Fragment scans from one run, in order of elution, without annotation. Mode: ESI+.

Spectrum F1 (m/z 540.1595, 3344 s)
major, > 15 %: 283.0475 / 301.0580 / 419.0321 / 149.0444 / 151.0412 / 285.0450 / 284.0479 / 303.0560 / 281.0504 / 282.0508

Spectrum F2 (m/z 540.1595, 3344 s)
major, > 15 %: 523.1416 / 507.1544
minor, ≤ 15 %: 283.0796 / 521.9034 / 285.0840 / 284.0693 / 282.0504 / 281.1156 / 506.1725

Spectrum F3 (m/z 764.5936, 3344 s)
major, > 15 %: 184.0730 / 186.0773 / 185.0765
minor, ≤ 15 %: 187.0808 / 124.9995 / 127.0038

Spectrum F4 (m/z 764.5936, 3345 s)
major, > 15 %: 184.0204 / 186.0134 / 185.0606
minor, ≤ 15 %: 187.0322 / 188.1075 / 721.5174 / 623.6152

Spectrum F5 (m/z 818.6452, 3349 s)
major, > 15 %: 184.0603 / 677.6104 / 633.6732
minor, ≤ 15 %: 759.6253 / 760.7270 / 552.3997 / 758.5793 / 506.4042 / 632.6783

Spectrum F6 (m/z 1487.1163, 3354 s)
major, > 15 %: 910.6962 / 718.6436 / 884.7053 / 768.7490 / 769.6789 / 693.5901 / 794.6625 / 719.6404 / 783.6694 / 692.6815

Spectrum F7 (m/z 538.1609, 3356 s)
major, > 15 %: 283.0477 / 281.0504 / 149.0445 / 417.0339 / 301.0581 / 299.0610 / 282.0505 / 147.0652 / 300.0615 / 346.9730

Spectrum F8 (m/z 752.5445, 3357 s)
major, > 15 %: 391.3113 / 390.3260 / 734.6167 / 392.2799 / 365.2824 / 364.3233 / 366.2989 / 388.3141 / 389.3365 / 362.3013

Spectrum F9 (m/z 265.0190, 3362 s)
major, > 15 %: 265.0190
minor, ≤ 15 %: 248.9877

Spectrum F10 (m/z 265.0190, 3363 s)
major, > 15 %: 247.2635
minor, ≤ 15 %: 246.2533 / 223.1760 / 229.2547 / 205.2552 / 181.1834 / 151.1883 / 195.2272 / 149.1938 / 135.1281

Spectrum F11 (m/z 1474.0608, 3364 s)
major, > 15 %: 768.7800 / 750.7368 / 706.6978 / 724.5789 / 732.7204 / 973.1069 / 714.7251 / 1456.2662 / 762.1208 / 730.5256

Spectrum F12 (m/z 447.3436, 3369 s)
major, > 15 %: 289.1132 / 141.1716 / 307.2405 / 85.1079 / 99.1038
minor, ≤ 15 %: 148.9823 / 429.4588

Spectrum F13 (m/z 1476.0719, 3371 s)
major, > 15 %: 716.6520 / 760.8154 / 774.7109 / 734.7186
minor, ≤ 15 %: 770.7671 / 1417.2861 / 732.7348 / 751.6521 / 725.7186 / 786.8610

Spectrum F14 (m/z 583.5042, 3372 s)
major, > 15 %: 527.3838 / 279.2629 / 565.5374
minor, ≤ 15 %: 491.5680 / 269.2269 / 285.2136 / 471.3472 / 203.1631 / 509.4471 / 547.5358

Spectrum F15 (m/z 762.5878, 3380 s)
major, > 15 %: 184.0711 / 185.0456
minor, ≤ 15 %: 186.0358 / 378.3716

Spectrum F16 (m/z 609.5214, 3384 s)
major, > 15 %: 279.3079 / 591.6448 / 305.3259 / 553.4577 / 269.2935 / 592.6235 / 285.2225 / 287.2656 / 517.5533 / 355.2223

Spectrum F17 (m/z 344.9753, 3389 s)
major, > 15 %: 327.3664 / 201.0852 / 163.2092 / 326.3745 / 135.1437
minor, ≤ 15 %: 185.1665 / 309.1956 / 147.0658 / 219.0818 / 148.9834

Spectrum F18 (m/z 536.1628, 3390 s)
major, > 15 %: 281.0502 / 299.0609 / 415.0354 / 149.0444 / 147.0652 / 341.0166
minor, ≤ 15 %: 344.9754 / 221.0836 / 326.9648 / 359.0276

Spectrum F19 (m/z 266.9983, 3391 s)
major, > 15 %: 266.2836 / 267.0159 / 266.0192 / 267.2867
minor, ≤ 15 %: 267.2090 / 266.9613

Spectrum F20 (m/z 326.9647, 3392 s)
major, > 15 %: 326.9648
minor, ≤ 15 %: 311.9398

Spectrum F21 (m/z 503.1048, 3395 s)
major, > 15 %: 264.2677 / 149.0444 / 281.0503 / 299.0610 / 147.0652 / 344.9755 / 415.0358 / 265.2711 / 326.9647 / 221.0837

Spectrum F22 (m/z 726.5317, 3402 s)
major, > 15 %: 585.5651 / 364.3001 / 390.2924 / 363.3864 / 708.6175
minor, ≤ 15 %: 365.2726 / 337.3080 / 366.2678 / 388.3018 / 362.3857

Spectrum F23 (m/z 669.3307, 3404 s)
major, > 15 %: 652.1726 / 295.2586 / 339.9655
minor, ≤ 15 %: 277.2649 / 650.3998

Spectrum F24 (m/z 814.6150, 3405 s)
major, > 15 %: 184.0728 / 185.0763
minor, ≤ 15 %: 186.0770 / 124.9994

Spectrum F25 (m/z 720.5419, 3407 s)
major, > 15 %: 184.0871 / 579.6097 / 578.6462 / 185.0482
minor, ≤ 15 %: 577.6360 / 479.4006 / 186.0549 / 280.2645 / 478.4268

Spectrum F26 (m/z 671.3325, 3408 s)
major, > 15 %: 654.3318 / 295.2645 / 653.6572 / 297.3435
minor, ≤ 15 %: 341.9733 / 340.0360 / 341.1349 / 277.2594 / 279.3303

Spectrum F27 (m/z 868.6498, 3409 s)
major, > 15 %: 184.0727 / 683.5953 / 246.0886
minor, ≤ 15 %: 504.3488 / 421.8197 / 423.7668 / 622.4832 / 656.5997 / 133.0988 / 673.9815

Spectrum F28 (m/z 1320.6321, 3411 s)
major, > 15 %: 810.6880 / 1117.9138 / 1116.9274 / 630.7210 / 811.6976 / 629.7677 / 955.9485 / 954.8792 / 1116.1040
minor, ≤ 15 %: 954.2289

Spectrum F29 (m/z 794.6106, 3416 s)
major, > 15 %: 653.6576 / 184.0902
minor, ≤ 15 %: 652.9796

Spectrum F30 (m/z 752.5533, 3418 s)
major, > 15 %: 611.5953
minor, ≤ 15 %: 365.3171 / 390.3297 / 364.3148 / 734.6642 / 392.3298 / 391.3469 / 388.3526 / 366.3089 / 389.3448

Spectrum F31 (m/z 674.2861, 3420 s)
major, > 15 %: 656.6918 / 364.2758 / 657.5256 / 655.6766 / 296.3459 / 392.4258
minor, ≤ 15 %: 638.6472 / 298.3118 / 390.3325 / 548.5335

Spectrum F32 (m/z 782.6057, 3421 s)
major, > 15 %: 184.0780 / 723.6018 / 641.6320
minor, ≤ 15 %: 599.5538 / 722.9608 / 705.6457 / 706.6967

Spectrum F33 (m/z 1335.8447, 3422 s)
major, > 15 %: 1318.1110 / 1133.0568 / 796.8343 / 1114.8052 / 812.8052 / 810.8307 / 952.8586 / 1173.7740 / 786.8313 / 971.9781

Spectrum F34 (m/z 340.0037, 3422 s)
major, > 15 %: 276.0551 / 263.0318 / 219.0577 / 322.3376 / 304.3168 / 104.1291
minor, ≤ 15 %: 265.2396 / 321.1781 / 323.3836 / 97.1320

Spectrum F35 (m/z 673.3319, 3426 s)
major, > 15 %: 656.3238 / 655.6732
minor, ≤ 15 %: 295.3476 / 654.5842 / 656.9317 / 512.4444 / 298.3601 / 344.0429 / 526.7056 / 511.7105

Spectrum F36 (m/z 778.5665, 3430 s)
major, > 15 %: 184.0728 / 186.0769 / 185.0764
minor, ≤ 15 %: 124.9993 / 187.0804 / 97.1004 / 700.0265 / 388.2776 / 619.2425 / 642.6423

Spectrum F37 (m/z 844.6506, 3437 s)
major, > 15 %: 184.0730 / 309.2779 / 281.2469
minor, ≤ 15 %: 659.5942 / 124.9995 / 95.0851 / 283.2628

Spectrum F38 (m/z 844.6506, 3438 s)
major, > 15 %: 659.6903
minor, ≤ 15 %: 309.2874 / 281.2332 / 703.6304 / 786.6842 / 184.0745 / 658.7729 / 785.6579 / 826.7850

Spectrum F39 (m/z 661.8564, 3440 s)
major, > 15 %: 549.3109 / 605.3735 / 493.2488
minor, ≤ 15 %: 437.1858 / 606.3755 / 550.3127

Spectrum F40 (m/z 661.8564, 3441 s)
major, > 15 %: 605.4673 / 606.4410
minor, ≤ 15 %: 549.3868 / 643.6570 / 550.4102 / 644.6718

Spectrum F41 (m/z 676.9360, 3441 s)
major, > 15 %: 184.0725 / 313.2725 / 283.2606 / 308.2943 / 621.4216
minor, ≤ 15 %: 172.9022 / 616.1253 / 123.1176 / 332.8693 / 425.4420

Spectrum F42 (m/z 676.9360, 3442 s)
major, > 15 %: 621.3720 / 658.6520 / 364.3606 / 659.6172
minor, ≤ 15 %: 660.5137 / 365.2570 / 313.2762 / 283.2373 / 565.4974 / 593.4103

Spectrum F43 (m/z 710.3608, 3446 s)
major, > 15 %: 692.7255 / 297.2763 / 654.6261 / 283.2283 / 653.5692 / 691.8471 / 564.5613 / 266.2964 / 693.6127 / 311.3546

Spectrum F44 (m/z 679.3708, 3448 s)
major, > 15 %: 662.2143 / 322.0084 / 323.3116
minor, ≤ 15 %: 623.3763 / 305.2599 / 660.7667

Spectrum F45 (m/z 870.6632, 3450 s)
major, > 15 %: 685.6848 / 812.6828 / 184.0335 / 729.7261
minor, ≤ 15 %: 852.8671 / 811.6844 / 684.6648 / 311.3868

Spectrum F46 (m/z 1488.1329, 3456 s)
major, > 15 %: 744.6348 / 720.6408 / 768.6354 / 770.7598 / 718.5918 / 782.5538
minor, ≤ 15 %: 758.6583 / 603.5865 / 734.7063 / 1429.0723

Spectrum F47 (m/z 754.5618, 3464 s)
major, > 15 %: 390.3076 / 391.3107 / 389.3044 / 365.2653
minor, ≤ 15 %: 364.2656 / 366.2660 / 363.2885 / 266.2838 / 267.2871 / 184.0729

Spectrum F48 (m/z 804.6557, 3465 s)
major, > 15 %: 184.0729 / 185.0765 / 186.0773
minor, ≤ 15 %: 187.0809 / 124.9999 / 745.5179 / 663.5278 / 146.9822 / 619.5629

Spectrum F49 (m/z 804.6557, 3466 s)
major, > 15 %: 619.6241 / 663.6584 / 746.6805
minor, ≤ 15 %: 745.5541 / 786.8054 / 184.1431 / 605.6326 / 391.2958 / 390.2760 / 444.3709

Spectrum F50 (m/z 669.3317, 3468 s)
major, > 15 %: 295.2874 / 652.3497 / 651.7128 / 340.1328
minor, ≤ 15 %: 277.2898 / 650.5125 / 613.5979

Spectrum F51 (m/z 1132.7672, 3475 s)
major, > 15 %: 1114.7666 / 628.6287 / 970.6392 / 646.6429
minor, ≤ 15 %: 952.7814 / 790.6790 / 721.6060 / 808.6600 / 309.3061 / 720.6732

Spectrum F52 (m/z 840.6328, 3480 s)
major, > 15 %: 655.6354 / 184.0616 / 185.0357
minor, ≤ 15 %: 186.0443 / 781.6725 / 656.3483 / 742.7289 / 822.8904

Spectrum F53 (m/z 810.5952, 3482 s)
major, > 15 %: 183.9856
minor, ≤ 15 %: 440.4825 / 752.5598 / 669.6412 / 750.5604 / 751.5937 / 668.6382 / 185.0031 / 792.7685

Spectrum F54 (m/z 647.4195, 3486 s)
major, > 15 %: 591.3580 / 535.2953 / 647.4202 / 479.2329
minor, ≤ 15 %: 423.1707

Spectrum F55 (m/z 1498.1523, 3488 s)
major, > 15 %: 763.5084 / 734.7609 / 735.7255 / 630.6460 / 1439.2083 / 775.9493 / 736.7654
minor, ≤ 15 %: 749.8249 / 748.7714 / 788.7006

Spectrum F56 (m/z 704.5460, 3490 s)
major, > 15 %: 311.2935 / 227.2001 / 184.0729 / 283.2625 / 255.2312 / 340.2916 / 341.2948 / 339.2882 / 314.2764 / 313.2732

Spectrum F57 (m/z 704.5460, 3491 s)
major, > 15 %: 365.3350 / 364.3484 / 391.3080 / 563.5866 / 686.6199 / 366.2964 / 392.3280 / 390.3400 / 340.3425 / 311.3584

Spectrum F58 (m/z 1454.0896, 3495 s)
major, > 15 %: 752.5405 / 702.5096 / 364.2062
minor, ≤ 15 %: 924.7009 / 389.2641 / 974.7572 / 390.2635 / 611.5356 / 1000.8335 / 561.5221

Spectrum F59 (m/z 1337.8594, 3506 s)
major, > 15 %: 772.7725 / 1117.0585 / 1320.0110 / 800.7690 / 1134.9449 / 770.8803
minor, ≤ 15 %: 630.7803 / 648.7454 / 798.8428 / 796.8559

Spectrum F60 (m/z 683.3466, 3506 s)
major, > 15 %: 666.1805 / 309.2564 / 339.9764
minor, ≤ 15 %: 291.2468 / 664.9574 / 627.5583 / 552.6257 / 664.0403 / 559.5513 / 537.6697

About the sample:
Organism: Homo sapiens
MS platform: LTQ Orbitrap Velos
Study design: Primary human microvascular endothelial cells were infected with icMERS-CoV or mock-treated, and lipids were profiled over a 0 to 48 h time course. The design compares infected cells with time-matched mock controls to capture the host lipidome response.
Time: 24 h
Treatment: icMERS-CoV infection
Extract: MPLEx chloroform phase (lipids)
Material: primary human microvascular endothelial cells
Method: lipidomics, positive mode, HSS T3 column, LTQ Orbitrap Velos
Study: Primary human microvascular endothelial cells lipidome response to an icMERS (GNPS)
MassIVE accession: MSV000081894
